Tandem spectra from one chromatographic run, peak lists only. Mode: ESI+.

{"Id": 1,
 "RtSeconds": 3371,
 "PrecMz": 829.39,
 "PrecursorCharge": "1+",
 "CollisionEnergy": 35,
 "m_z": [811.47, 797.28, 767.42, 723.39, 483.30, 474.18, 356.12, 355.11, 338.15, 310.12, 293.06, 265.15, 250.22],
 "i": [33, 7, 5, 100, 6, 49, 23, 5, 9, 5, 24, 5, 70]}

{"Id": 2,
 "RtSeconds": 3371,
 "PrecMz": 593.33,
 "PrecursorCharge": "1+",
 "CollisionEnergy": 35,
 "m_z": [575.35, 566.29, 565.25, 547.35, 534.47, 517.40, 506.37, 468.40, 458.18, 450.11, 430.33, 429.35, 428.39, 427.28, 400.21, 399.20, 341.03, 285.22],
 "i": [51, 25, 100, 22, 21, 21, 34, 23, 25, 87, 21, 53, 21, 98, 23, 68, 20, 44]}

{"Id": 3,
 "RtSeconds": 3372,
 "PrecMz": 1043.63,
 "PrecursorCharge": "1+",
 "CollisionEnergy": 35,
 "m_z": [1025.74, 931.30, 848.35, 761.80, 676.38, 525.50],
 "i": [60, 100, 78, 27, 47, 44]}

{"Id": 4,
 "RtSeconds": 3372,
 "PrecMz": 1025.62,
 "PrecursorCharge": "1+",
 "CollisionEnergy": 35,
 "m_z": [1007.50, 994.24, 981.47, 863.47, 861.60, 804.17, 800.18, 557.49, 429.34],
 "i": [19, 11, 100, 23, 18, 26, 10, 13, 12]}

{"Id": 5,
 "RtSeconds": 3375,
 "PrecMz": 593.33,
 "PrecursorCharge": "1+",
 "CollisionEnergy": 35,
 "m_z": [576.34, 575.36, 566.33, 565.24, 564.26, 558.30, 548.25, 533.38, 506.22, 468.14, 450.32, 443.20, 441.31, 429.21, 428.17, 427.30, 411.18, 399.25],
 "i": [31, 63, 32, 100, 40, 19, 19, 18, 19, 23, 65, 17, 18, 45, 25, 42, 39, 55]}

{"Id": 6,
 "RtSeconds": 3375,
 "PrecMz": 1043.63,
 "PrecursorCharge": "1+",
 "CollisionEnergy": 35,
 "m_z": [983.28, 941.89, 908.89, 905.98, 743.42],
 "i": [100, 70, 67, 78, 53]}

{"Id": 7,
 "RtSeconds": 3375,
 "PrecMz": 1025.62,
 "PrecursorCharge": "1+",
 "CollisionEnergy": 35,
 "m_z": [1007.37, 994.12, 989.67, 911.54, 870.38, 861.46, 818.86, 701.28, 673.69, 639.66, 621.28, 381.15],
 "i": [98, 81, 75, 65, 26, 38, 26, 38, 90, 100, 54, 22]}

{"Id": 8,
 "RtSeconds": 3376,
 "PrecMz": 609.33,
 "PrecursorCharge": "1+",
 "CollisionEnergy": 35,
 "m_z": [592.16, 591.28, 581.46, 575.20, 537.27, 533.39, 499.82, 486.35, 474.51, 465.04, 448.30, 447.37, 421.28, 405.16, 375.59, 370.17, 333.12, 225.08],
 "i": [28, 100, 46, 18, 26, 37, 66, 72, 34, 17, 64, 50, 27, 22, 48, 37, 20, 50]}

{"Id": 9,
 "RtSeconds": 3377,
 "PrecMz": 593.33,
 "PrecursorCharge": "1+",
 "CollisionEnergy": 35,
 "m_z": [575.39, 566.26, 565.25, 564.37, 563.44, 558.31, 547.36, 533.31, 506.36, 450.24, 442.33, 429.22, 428.37, 427.27, 411.31, 399.18, 341.24, 285.16],
 "i": [60, 24, 100, 33, 21, 23, 22, 26, 24, 69, 19, 72, 19, 58, 24, 32, 20, 32]}

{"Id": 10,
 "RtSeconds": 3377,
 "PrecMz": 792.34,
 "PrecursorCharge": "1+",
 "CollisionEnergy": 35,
 "m_z": [760.38, 759.23, 742.39, 669.38, 668.30],
 "i": [100, 70, 5, 8, 7]}

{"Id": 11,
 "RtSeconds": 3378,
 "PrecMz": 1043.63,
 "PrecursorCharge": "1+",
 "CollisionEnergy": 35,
 "m_z": [1043.89, 1025.93, 981.31, 913.25, 701.35, 684.17, 617.65, 573.63, 557.36, 411.23],
 "i": [33, 28, 63, 32, 100, 57, 51, 41, 39, 19]}

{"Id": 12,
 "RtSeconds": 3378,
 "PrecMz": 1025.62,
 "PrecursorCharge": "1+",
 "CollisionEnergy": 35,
 "m_z": [1025.97, 1007.08, 982.21, 981.59, 963.28, 885.27, 879.87, 863.35, 744.92, 625.51, 581.63, 449.35],
 "i": [8, 100, 17, 10, 17, 13, 9, 21, 31, 15, 6, 23]}

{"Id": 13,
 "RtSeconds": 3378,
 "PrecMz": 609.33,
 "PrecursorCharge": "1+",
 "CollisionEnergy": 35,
 "m_z": [591.14, 582.42, 581.44, 580.47, 567.76, 548.25, 547.41, 529.32, 502.28, 484.44, 459.15, 456.34, 445.62, 425.46, 331.37, 327.33, 313.38, 267.25],
 "i": [18, 39, 100, 18, 26, 56, 20, 17, 25, 25, 18, 22, 23, 22, 29, 18, 20, 22]}

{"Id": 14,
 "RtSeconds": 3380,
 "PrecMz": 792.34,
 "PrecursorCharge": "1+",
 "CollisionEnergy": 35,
 "m_z": [760.35, 759.24, 742.46, 669.27, 668.27, 667.47],
 "i": [100, 82, 4, 7, 9, 4]}

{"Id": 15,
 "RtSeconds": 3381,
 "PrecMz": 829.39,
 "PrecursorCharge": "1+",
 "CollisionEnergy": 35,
 "m_z": [811.39, 797.34, 796.33, 723.34, 619.22, 483.16, 474.20, 356.17, 355.19, 338.32, 310.11, 293.12, 291.13, 265.09, 250.13],
 "i": [32, 33, 27, 100, 9, 7, 60, 31, 8, 16, 7, 32, 6, 7, 88]}

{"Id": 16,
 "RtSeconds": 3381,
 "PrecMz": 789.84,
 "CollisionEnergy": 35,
 "m_z": [757.26, 666.23, 634.30],
 "i": [100, 10, 4]}

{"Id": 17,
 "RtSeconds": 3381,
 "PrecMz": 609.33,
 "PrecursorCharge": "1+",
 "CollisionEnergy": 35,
 "m_z": [594.38, 591.33, 582.29, 581.46, 580.63, 574.84, 573.27, 565.39, 558.28, 549.27, 533.57, 502.33, 484.17, 474.48, 435.43, 427.10, 299.34, 253.98],
 "i": [44, 100, 18, 65, 47, 13, 18, 14, 16, 24, 15, 17, 36, 24, 25, 30, 15, 37]}

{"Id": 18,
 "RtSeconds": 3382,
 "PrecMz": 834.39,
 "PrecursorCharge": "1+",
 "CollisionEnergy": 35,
 "m_z": [816.16, 814.26, 789.18, 757.13],
 "i": [4, 8, 100, 4]}

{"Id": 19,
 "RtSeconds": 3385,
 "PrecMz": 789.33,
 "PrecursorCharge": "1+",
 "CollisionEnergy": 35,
 "m_z": [757.24, 739.36, 666.26, 634.31],
 "i": [100, 4, 12, 4]}

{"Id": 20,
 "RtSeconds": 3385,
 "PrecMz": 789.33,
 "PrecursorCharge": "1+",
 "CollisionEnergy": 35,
 "m_z": [758.26, 757.28, 666.25, 634.22],
 "i": [36, 100, 11, 4]}

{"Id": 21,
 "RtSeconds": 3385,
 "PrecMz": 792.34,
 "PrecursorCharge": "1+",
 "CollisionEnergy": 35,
 "m_z": [760.34, 759.50, 758.53, 742.44, 669.28, 668.32, 637.19],
 "i": [100, 73, 8, 5, 10, 10, 4]}

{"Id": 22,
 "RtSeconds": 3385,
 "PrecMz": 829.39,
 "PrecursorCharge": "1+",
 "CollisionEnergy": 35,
 "m_z": [811.44, 797.26, 796.27, 723.33, 619.19, 602.24, 474.24, 356.21, 355.07, 338.17, 310.17, 293.12, 291.05, 264.98, 250.12],
 "i": [31, 24, 17, 100, 30, 8, 77, 32, 6, 14, 8, 32, 11, 8, 89]}

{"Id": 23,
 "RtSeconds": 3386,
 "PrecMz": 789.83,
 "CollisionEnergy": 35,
 "m_z": [757.24, 666.27],
 "i": [100, 10]}

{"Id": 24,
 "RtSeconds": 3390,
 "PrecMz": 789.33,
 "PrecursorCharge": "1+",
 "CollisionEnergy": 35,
 "m_z": [757.25, 666.24, 634.24],
 "i": [100, 11, 4]}

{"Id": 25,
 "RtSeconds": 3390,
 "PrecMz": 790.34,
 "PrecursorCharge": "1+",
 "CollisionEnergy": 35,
 "m_z": [758.28, 757.31, 666.26, 634.27],
 "i": [32, 100, 11, 4]}

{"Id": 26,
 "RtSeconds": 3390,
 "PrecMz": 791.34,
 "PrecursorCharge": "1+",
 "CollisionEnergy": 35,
 "m_z": [759.28, 758.25, 668.25, 667.28],
 "i": [40, 100, 4, 10]}

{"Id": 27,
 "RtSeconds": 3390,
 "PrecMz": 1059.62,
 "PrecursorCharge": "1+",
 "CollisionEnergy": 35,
 "m_z": [1015.59, 913.06, 830.99, 745.77, 567.42],
 "i": [92, 48, 100, 61, 40]}

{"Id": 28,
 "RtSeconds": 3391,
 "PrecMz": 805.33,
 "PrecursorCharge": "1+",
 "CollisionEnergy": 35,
 "m_z": [773.24, 643.16, 611.30],
 "i": [100, 26, 35]}

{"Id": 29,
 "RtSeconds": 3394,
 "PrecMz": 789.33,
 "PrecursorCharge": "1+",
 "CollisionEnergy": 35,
 "m_z": [757.29, 666.23, 634.26],
 "i": [100, 11, 5]}

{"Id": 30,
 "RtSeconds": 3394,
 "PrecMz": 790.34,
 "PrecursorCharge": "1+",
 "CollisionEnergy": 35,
 "m_z": [758.30, 757.25, 666.25],
 "i": [33, 100, 12]}

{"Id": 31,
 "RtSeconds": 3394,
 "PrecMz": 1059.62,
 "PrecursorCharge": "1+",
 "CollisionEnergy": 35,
 "m_z": [639.37, 571.04, 310.16],
 "i": [34, 80, 100]}

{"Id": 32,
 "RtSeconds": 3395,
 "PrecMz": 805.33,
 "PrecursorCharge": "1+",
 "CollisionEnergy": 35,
 "m_z": [787.34, 773.44, 772.81, 737.29, 643.22, 629.33, 611.37, 535.58, 525.91, 477.19, 341.16],
 "i": [7, 100, 19, 4, 77, 4, 64, 4, 5, 5, 5]}

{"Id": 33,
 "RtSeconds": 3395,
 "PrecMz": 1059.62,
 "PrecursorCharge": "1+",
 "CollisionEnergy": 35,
 "m_z": [1016.58, 531.55],
 "i": [27, 100]}

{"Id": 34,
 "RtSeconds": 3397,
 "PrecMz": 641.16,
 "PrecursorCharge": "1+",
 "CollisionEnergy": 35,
 "m_z": [613.07, 609.04, 605.00, 579.67, 536.11, 488.11, 468.32, 460.48, 453.34, 448.99, 415.21, 392.14, 381.68, 376.46, 333.54, 299.11, 293.11, 273.48],
 "i": [45, 47, 48, 36, 62, 38, 66, 69, 45, 72, 34, 76, 40, 38, 100, 93, 86, 38]}

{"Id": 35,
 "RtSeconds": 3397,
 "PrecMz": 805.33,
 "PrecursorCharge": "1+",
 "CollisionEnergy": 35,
 "m_z": [787.15, 773.23, 643.25, 611.26, 490.00],
 "i": [4, 100, 38, 29, 4]}

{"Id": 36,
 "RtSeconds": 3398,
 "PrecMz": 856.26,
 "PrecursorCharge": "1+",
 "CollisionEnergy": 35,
 "m_z": [802.41, 784.82, 767.06, 748.92, 640.76, 622.91, 605.03, 587.04, 586.40, 569.08, 568.37, 543.16, 520.93, 519.05, 443.09, 375.02, 357.02, 339.09],
 "i": [5, 12, 12, 12, 34, 55, 100, 61, 14, 21, 5, 5, 5, 7, 7, 9, 10, 12]}

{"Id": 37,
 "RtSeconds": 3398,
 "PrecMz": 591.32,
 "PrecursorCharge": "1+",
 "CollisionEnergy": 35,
 "m_z": [573.28, 555.48, 547.16, 467.50, 454.14, 445.23, 429.15, 427.33, 393.38, 365.48, 335.46, 308.48, 299.13, 287.30, 283.09, 208.92, 201.16, 196.95],
 "i": [100, 26, 9, 17, 15, 17, 26, 37, 12, 18, 19, 11, 16, 15, 17, 9, 14, 13]}

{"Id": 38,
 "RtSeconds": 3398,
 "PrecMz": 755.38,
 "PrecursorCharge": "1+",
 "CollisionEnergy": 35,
 "m_z": [737.31, 719.48, 713.37, 676.91, 601.85, 591.44, 485.05, 469.51, 467.19, 457.15, 446.11, 363.71, 327.29, 307.15, 305.23, 283.22, 253.53, 228.30],
 "i": [24, 37, 30, 29, 11, 34, 39, 11, 100, 20, 11, 11, 16, 14, 36, 30, 12, 15]}

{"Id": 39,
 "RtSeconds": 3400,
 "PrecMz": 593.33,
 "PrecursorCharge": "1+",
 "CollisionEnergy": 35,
 "m_z": [574.93, 565.42, 548.42, 537.50, 477.29, 447.23, 446.21, 441.28, 440.17, 432.42, 429.86, 427.37, 395.52, 390.04, 326.96, 313.41, 255.27, 246.27],
 "i": [57, 63, 31, 44, 22, 22, 20, 43, 39, 19, 100, 20, 18, 19, 27, 28, 38, 24]}

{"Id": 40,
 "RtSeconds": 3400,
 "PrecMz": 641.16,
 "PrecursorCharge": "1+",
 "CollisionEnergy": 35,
 "m_z": [623.24, 595.19, 581.47, 573.77, 521.03, 518.62, 510.09, 465.38, 461.32, 348.35, 339.07, 336.22, 335.33, 333.65, 332.31, 288.53, 285.06, 282.93],
 "i": [99, 44, 48, 74, 98, 47, 27, 22, 100, 21, 18, 40, 68, 18, 33, 16, 19, 73]}

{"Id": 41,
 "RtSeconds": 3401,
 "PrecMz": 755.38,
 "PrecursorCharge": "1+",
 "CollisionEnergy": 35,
 "m_z": [737.40, 727.16, 723.46, 722.67, 720.54, 711.15, 693.35, 623.58, 593.66, 591.51, 566.45, 467.27, 451.54, 417.10, 305.36, 303.29, 295.23, 215.31],
 "i": [64, 12, 16, 26, 10, 12, 14, 15, 19, 9, 8, 100, 14, 8, 24, 12, 18, 11]}

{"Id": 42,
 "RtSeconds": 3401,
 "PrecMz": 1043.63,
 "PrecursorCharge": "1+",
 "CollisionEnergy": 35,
 "m_z": [1001.72, 999.33, 897.58, 845.68, 783.86, 717.87, 715.72, 703.82, 681.50, 413.30],
 "i": [70, 28, 35, 100, 23, 70, 72, 93, 33, 37]}

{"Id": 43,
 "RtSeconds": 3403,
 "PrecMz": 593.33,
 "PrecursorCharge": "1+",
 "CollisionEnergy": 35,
 "m_z": [578.31, 574.97, 565.29, 547.57, 489.96, 443.18, 440.30, 431.30, 429.58, 413.32, 400.38, 399.25, 367.29, 315.60, 296.98, 285.25, 252.12, 202.86],
 "i": [41, 20, 92, 17, 31, 21, 100, 47, 58, 27, 21, 45, 21, 21, 22, 17, 20, 22]}

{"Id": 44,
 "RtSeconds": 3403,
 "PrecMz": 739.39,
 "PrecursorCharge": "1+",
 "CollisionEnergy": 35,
 "m_z": [720.63, 712.09, 711.32, 683.13, 679.30, 667.20, 665.19, 596.05, 587.23, 586.36, 577.62, 574.17, 557.47, 541.41, 396.26, 339.37, 269.40, 265.17],
 "i": [17, 23, 100, 32, 24, 21, 39, 20, 25, 21, 25, 33, 20, 26, 24, 21, 23, 22]}

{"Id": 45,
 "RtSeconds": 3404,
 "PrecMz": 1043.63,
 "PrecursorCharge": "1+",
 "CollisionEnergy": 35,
 "m_z": [1025.61, 881.61, 845.58, 734.75, 719.35, 717.56, 701.64, 665.75, 655.35, 639.39, 583.28, 577.47, 573.43, 565.38, 553.37, 535.43, 455.45],
 "i": [23, 83, 83, 24, 50, 76, 42, 100, 17, 48, 14, 30, 41, 9, 26, 13, 46]}

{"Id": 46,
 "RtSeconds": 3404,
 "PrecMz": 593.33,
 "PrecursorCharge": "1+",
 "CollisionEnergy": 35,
 "m_z": [576.14, 566.33, 517.41, 492.17, 451.28, 429.35, 405.53, 397.34, 394.31, 384.53, 378.95, 350.36, 323.31, 309.20, 300.64, 285.14, 274.09, 268.55],
 "i": [100, 57, 31, 36, 54, 40, 37, 21, 26, 34, 24, 40, 37, 44, 24, 43, 22, 23]}

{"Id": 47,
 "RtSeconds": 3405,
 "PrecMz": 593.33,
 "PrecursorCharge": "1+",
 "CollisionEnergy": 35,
 "m_z": [575.32, 557.39, 556.72, 447.25, 431.23, 413.29, 395.20, 393.37, 377.22, 339.37, 301.22, 285.31, 283.28, 256.62, 255.17, 249.20, 237.02, 182.94],
 "i": [100, 69, 16, 22, 91, 56, 99, 15, 49, 24, 29, 42, 18, 21, 16, 16, 14, 17]}

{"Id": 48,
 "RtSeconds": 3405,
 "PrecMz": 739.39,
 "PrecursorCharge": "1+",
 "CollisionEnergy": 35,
 "m_z": [739.39, 720.50, 711.33, 702.98, 697.37, 683.97, 679.20, 662.28, 591.41, 576.20, 575.31, 568.06, 562.47, 559.49, 540.36, 431.19, 424.30, 355.31],
 "i": [20, 50, 100, 37, 20, 32, 40, 27, 22, 42, 31, 23, 19, 20, 34, 35, 18, 21]}

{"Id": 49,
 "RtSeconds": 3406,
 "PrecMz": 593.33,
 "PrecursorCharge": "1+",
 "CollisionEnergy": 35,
 "m_z": [576.20, 566.33, 565.41, 558.55, 551.60, 535.15, 514.24, 481.34, 471.20, 459.43, 430.18, 429.31, 378.06, 343.53, 283.86, 264.34, 236.13, 174.05],
 "i": [54, 60, 55, 36, 32, 30, 53, 60, 34, 53, 30, 76, 26, 38, 100, 26, 53, 26]}

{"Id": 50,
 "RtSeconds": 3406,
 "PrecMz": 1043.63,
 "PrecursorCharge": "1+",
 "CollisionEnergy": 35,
 "m_z": [1025.98, 1007.59, 999.32, 997.97, 971.63, 864.21, 843.39, 661.20, 647.55, 644.66, 583.69, 559.65, 383.21, 337.02],
 "i": [27, 25, 47, 77, 73, 27, 27, 55, 100, 35, 32, 100, 55, 14]}

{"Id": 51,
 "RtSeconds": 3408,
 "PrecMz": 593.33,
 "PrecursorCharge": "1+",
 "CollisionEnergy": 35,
 "m_z": [576.72, 567.63, 565.21, 562.26, 538.23, 434.23, 430.19, 429.23, 378.47, 369.21, 335.88, 327.38, 307.44, 282.13, 246.93, 242.90, 221.98, 214.03],
 "i": [32, 19, 30, 44, 12, 22, 8, 100, 23, 12, 8, 9, 14, 14, 54, 13, 20, 10]}

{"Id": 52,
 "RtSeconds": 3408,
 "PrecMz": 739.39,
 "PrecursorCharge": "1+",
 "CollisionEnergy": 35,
 "m_z": [721.48, 712.46, 711.41, 698.24, 639.44, 588.57, 586.11, 558.37, 557.34, 546.46, 509.59, 443.40, 431.17, 414.41, 340.17, 298.36, 263.14, 257.05],
 "i": [63, 50, 94, 43, 40, 57, 60, 68, 100, 60, 48, 60, 87, 45, 45, 61, 44, 51]}

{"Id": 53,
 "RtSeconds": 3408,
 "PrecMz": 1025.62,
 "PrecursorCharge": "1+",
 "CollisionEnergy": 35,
 "m_z": [1025.95, 1007.11, 963.86, 879.55, 823.51, 717.57, 701.41, 699.93, 698.94, 673.54, 598.21, 571.72, 567.30, 475.71, 429.51, 419.31, 395.47, 347.44],
 "i": [89, 38, 59, 67, 26, 31, 47, 35, 41, 56, 93, 62, 44, 100, 51, 38, 38, 32]}

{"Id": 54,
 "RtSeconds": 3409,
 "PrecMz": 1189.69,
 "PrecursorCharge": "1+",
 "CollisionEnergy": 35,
 "m_z": [1009.86, 671.53],
 "i": [100, 50]}

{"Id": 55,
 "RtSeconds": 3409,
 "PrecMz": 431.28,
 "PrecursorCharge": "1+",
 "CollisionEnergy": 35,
 "m_z": [413.37, 401.33, 395.22, 349.33, 332.27, 313.31, 287.20, 285.25, 283.25, 265.35, 251.08, 229.18, 215.02, 209.16, 203.10, 201.20, 182.86, 159.25],
 "i": [100, 19, 26, 25, 17, 31, 27, 34, 31, 20, 16, 16, 22, 16, 25, 13, 20, 13]}

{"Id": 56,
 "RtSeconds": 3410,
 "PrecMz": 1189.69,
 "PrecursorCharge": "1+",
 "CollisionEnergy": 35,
 "m_z": [1189.94, 1113.22, 966.17, 699.53],
 "i": [39, 58, 100, 34]}

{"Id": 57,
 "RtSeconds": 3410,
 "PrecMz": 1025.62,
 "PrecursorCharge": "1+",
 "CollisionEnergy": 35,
 "m_z": [993.46, 781.32, 575.47],
 "i": [100, 51, 45]}

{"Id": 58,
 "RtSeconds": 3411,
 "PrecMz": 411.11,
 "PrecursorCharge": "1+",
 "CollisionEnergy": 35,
 "m_z": [393.34, 392.30, 375.32, 357.48, 351.39, 347.74, 337.23, 297.25, 295.30, 281.14, 261.31, 253.37, 229.42, 228.02, 227.21, 187.01, 157.10, 140.84],
 "i": [100, 29, 13, 8, 15, 10, 11, 10, 8, 21, 9, 12, 10, 10, 14, 10, 11, 9]}

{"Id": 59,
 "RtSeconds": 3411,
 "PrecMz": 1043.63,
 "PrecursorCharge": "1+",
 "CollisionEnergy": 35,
 "m_z": [1043.80, 1000.55, 996.00, 828.63, 780.33, 736.67, 718.34],
 "i": [54, 50, 45, 17, 30, 100, 72]}

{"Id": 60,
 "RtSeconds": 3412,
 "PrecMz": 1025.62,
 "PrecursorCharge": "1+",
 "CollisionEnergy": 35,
 "m_z": [982.21, 939.03, 845.78, 742.83, 441.67, 387.51, 351.59],
 "i": [54, 100, 39, 26, 25, 51, 24]}

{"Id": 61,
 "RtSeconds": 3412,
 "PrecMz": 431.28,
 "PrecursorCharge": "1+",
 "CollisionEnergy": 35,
 "m_z": [414.22, 413.27, 403.24, 395.45, 369.34, 339.40, 315.14, 309.00, 307.05, 291.27, 287.07, 285.37, 284.17, 280.82, 268.95, 257.24, 223.26, 173.05],
 "i": [21, 100, 23, 50, 30, 20, 22, 24, 24, 30, 23, 52, 36, 21, 33, 35, 27, 26]}

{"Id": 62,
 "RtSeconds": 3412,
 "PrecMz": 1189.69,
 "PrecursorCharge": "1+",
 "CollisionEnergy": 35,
 "m_z": [1157.17, 1145.21, 1026.58, 956.08, 854.62],
 "i": [100, 40, 68, 43, 17]}

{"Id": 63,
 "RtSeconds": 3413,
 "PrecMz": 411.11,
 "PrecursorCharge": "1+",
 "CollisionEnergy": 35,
 "m_z": [393.39, 392.57, 375.31, 365.33, 349.54, 347.55, 337.17, 329.06, 307.23, 283.30, 281.32, 279.20, 253.31, 251.17, 241.50, 235.00, 195.19, 177.18],
 "i": [100, 33, 10, 15, 6, 11, 6, 5, 12, 7, 8, 7, 15, 8, 6, 6, 7, 7]}

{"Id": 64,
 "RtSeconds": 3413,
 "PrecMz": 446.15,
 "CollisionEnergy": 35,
 "m_z": [428.04, 410.76, 392.93, 392.31, 374.97, 356.96, 283.96, 248.87, 230.89, 213.00],
 "i": [10, 55, 100, 13, 28, 10, 4, 55, 57, 8]}

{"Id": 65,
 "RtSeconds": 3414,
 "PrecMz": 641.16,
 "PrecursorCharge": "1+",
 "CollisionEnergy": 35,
 "m_z": [631.49, 623.64, 622.99, 615.68, 605.23, 597.34, 586.93, 480.32, 478.65, 453.33, 361.17, 336.46, 333.28, 323.18, 307.23, 285.79, 239.03, 227.28],
 "i": [42, 34, 100, 50, 37, 34, 71, 47, 25, 37, 48, 32, 80, 60, 34, 27, 32, 38]}

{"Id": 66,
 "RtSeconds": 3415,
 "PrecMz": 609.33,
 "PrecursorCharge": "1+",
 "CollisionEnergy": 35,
 "m_z": [591.21, 581.43, 555.24, 525.26, 517.42, 488.02, 487.31, 451.15, 447.42, 429.19, 412.86, 411.31, 347.48, 343.33, 327.17, 311.45, 254.97, 198.89],
 "i": [100, 46, 50, 24, 40, 21, 20, 19, 24, 64, 19, 22, 34, 45, 27, 22, 36, 35]}

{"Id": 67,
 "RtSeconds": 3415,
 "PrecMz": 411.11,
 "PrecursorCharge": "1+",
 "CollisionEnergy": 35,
 "m_z": [401.61, 393.33, 392.43, 384.22, 375.29, 370.46, 365.46, 347.28, 337.40, 336.34, 297.01, 283.17, 281.32, 253.27, 235.32, 231.14, 225.12, 157.03],
 "i": [9, 100, 36, 9, 17, 18, 8, 9, 9, 8, 14, 13, 22, 15, 8, 10, 9, 10]}

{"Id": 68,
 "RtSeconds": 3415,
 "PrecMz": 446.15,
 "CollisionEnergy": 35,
 "m_z": [428.28, 410.76, 409.97, 392.85, 375.13, 374.49, 248.85, 230.88, 212.94],
 "i": [7, 44, 4, 100, 18, 9, 51, 51, 6]}

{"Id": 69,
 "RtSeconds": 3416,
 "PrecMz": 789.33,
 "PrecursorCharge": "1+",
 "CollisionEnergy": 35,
 "m_z": [757.24, 666.22, 634.43],
 "i": [100, 10, 4]}

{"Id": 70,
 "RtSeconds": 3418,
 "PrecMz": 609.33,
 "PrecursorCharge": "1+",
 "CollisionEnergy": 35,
 "m_z": [592.84, 591.16, 565.32, 511.92, 447.35, 445.48, 429.50, 411.03, 374.81, 343.09, 341.03, 307.39, 300.31, 299.28, 269.20, 262.87, 255.10, 219.29],
 "i": [9, 100, 41, 15, 20, 9, 9, 10, 11, 10, 11, 13, 11, 12, 9, 15, 12, 13]}

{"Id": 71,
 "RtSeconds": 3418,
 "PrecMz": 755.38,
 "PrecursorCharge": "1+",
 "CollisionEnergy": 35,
 "m_z": [739.37, 737.40, 727.67, 719.07, 711.17, 701.26, 676.37, 554.77, 521.35, 515.28, 512.91, 507.03, 489.34, 436.21, 427.03, 399.60, 318.03, 255.39],
 "i": [16, 99, 22, 100, 18, 33, 12, 29, 13, 20, 14, 15, 14, 11, 12, 18, 11, 20]}

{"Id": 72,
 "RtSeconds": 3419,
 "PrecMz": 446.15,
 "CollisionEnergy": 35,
 "m_z": [428.27, 427.53, 410.89, 410.29, 392.99, 392.23, 374.85, 356.86, 248.92, 230.91, 212.92, 126.95],
 "i": [14, 9, 40, 13, 100, 13, 29, 12, 61, 52, 8, 6]}

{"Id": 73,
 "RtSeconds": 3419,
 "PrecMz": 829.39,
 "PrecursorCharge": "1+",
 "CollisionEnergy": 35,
 "m_z": [811.34, 767.45, 723.40, 715.44, 483.15, 474.15, 439.66, 356.19, 355.14, 338.38, 310.32, 309.50, 293.17, 250.11],
 "i": [26, 7, 86, 7, 4, 60, 5, 25, 10, 4, 6, 7, 21, 100]}

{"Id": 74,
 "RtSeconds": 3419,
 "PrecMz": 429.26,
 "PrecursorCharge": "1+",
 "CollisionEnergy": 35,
 "m_z": [411.22, 393.06, 365.17, 357.21, 355.21, 347.30, 341.21, 301.17, 283.17, 281.16, 265.21, 255.21, 253.20, 227.05, 213.13, 189.17, 187.00, 157.03],
 "i": [91, 69, 14, 15, 14, 17, 14, 32, 100, 51, 16, 61, 18, 17, 15, 14, 16, 16]}

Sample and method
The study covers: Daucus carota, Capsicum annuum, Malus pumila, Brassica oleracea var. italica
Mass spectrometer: LTQ-FT (Thermo Fisher Scientific)
Run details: isolate: KDRI2022_SE62_KP009; organism: Capsicum annuum; tissue: fruit
Project: LC-MS analysis of 15 vegetables and fruits
Repository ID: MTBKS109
